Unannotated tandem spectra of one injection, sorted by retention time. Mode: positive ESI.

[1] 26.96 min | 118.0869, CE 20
118.087 1000

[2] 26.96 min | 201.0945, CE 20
101.009 929
119.019 1000
137.032 406

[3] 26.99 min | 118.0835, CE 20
118.087 1000

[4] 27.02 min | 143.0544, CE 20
83.022 1000

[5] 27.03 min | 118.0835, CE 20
118.087 1000

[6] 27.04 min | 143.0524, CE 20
83.021 1000

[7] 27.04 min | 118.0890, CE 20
118.087 1000

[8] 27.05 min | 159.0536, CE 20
98.976 1000

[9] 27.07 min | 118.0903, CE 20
118.087 1000

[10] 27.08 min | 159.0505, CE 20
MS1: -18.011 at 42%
98.976 1000

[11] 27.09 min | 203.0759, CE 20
101.009 898
119.020 1000
137.030 591

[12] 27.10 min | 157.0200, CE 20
98.976 1000

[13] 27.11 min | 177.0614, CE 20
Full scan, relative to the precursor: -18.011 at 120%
118.086 1000

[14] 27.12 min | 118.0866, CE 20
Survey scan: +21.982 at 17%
118.088 1000

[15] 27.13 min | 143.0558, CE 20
83.021 1000

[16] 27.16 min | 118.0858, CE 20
118.087 1000

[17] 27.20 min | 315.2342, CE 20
315.232 1000

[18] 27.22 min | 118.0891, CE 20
118.088 1000

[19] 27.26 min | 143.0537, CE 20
83.022 1000

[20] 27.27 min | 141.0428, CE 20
83.022 1000
119.019 487

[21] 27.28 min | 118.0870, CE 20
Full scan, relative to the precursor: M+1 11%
118.087 1000

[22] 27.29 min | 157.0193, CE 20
98.976 1000

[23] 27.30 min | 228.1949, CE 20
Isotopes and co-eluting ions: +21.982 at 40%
95.085 1000

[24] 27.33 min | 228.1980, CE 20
95.085 1000

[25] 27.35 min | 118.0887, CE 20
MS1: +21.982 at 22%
118.087 1000

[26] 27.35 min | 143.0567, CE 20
83.022 1000

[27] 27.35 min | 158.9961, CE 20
98.975 1000

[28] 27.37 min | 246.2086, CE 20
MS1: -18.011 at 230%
246.205 1000

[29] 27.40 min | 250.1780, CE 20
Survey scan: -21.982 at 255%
250.178 1000

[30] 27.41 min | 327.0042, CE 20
91.054 496
98.984 1000

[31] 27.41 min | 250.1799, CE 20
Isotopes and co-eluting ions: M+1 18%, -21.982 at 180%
250.176 1000

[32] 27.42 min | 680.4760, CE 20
607.391 267
663.457 1000
664.456 445
665.459 182

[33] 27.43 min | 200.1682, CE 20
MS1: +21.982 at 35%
81.071 711
95.085 756
101.009 823
119.020 1000

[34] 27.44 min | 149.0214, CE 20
65.038 1000

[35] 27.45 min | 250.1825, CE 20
149.024 1000

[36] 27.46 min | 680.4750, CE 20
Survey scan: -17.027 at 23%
607.389 275
663.454 1000
664.456 542

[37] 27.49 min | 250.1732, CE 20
250.177 1000

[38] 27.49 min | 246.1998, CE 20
246.206 1000

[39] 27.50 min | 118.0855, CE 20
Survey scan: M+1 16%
118.088 1000

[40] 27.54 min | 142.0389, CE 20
83.022 1000

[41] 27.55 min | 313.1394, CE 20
91.054 1000

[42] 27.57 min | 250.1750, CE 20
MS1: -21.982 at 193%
250.177 1000

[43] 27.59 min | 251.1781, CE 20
250.176 1000

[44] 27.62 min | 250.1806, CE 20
250.177 1000

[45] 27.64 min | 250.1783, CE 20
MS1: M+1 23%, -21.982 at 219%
250.179 1000

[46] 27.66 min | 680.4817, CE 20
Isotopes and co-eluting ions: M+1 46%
663.456 1000
664.461 513

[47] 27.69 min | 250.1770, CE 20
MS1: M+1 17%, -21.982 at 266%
250.176 1000

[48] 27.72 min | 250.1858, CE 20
250.178 1000

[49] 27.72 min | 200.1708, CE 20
81.070 691
95.086 1000
119.019 689

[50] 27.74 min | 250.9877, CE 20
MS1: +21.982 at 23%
250.178 1000

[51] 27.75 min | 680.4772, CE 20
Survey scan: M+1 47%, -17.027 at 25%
607.389 264
663.451 1000
664.460 523

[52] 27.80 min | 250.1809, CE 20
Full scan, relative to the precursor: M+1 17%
250.177 1000

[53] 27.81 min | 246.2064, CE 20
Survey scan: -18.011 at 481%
246.206 1000

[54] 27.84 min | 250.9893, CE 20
250.178 1000

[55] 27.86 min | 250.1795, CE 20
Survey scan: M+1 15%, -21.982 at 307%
250.178 1000

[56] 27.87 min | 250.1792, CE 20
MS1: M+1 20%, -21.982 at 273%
250.179 1000

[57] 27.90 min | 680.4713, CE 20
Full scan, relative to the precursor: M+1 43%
607.398 279
663.455 1000
664.456 553

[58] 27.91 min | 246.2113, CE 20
246.207 1000

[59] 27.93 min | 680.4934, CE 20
607.393 260
663.454 1000
664.457 352

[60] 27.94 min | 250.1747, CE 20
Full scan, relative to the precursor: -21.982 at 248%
250.175 1000

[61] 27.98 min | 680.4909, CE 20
663.453 1000
664.455 413

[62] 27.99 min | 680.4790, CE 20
607.389 186
663.449 1000
664.456 473

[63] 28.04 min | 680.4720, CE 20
607.395 227
663.453 1000
664.455 550

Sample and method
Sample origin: Homo sapiens
Instrument: Bruker Impact II QqTOF
Material: serum
Clinical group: compensated NAFLD-related cirrhosis
Method: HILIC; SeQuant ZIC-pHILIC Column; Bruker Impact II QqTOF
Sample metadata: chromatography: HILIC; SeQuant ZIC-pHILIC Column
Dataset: Cirrhosis-related metabolomics study
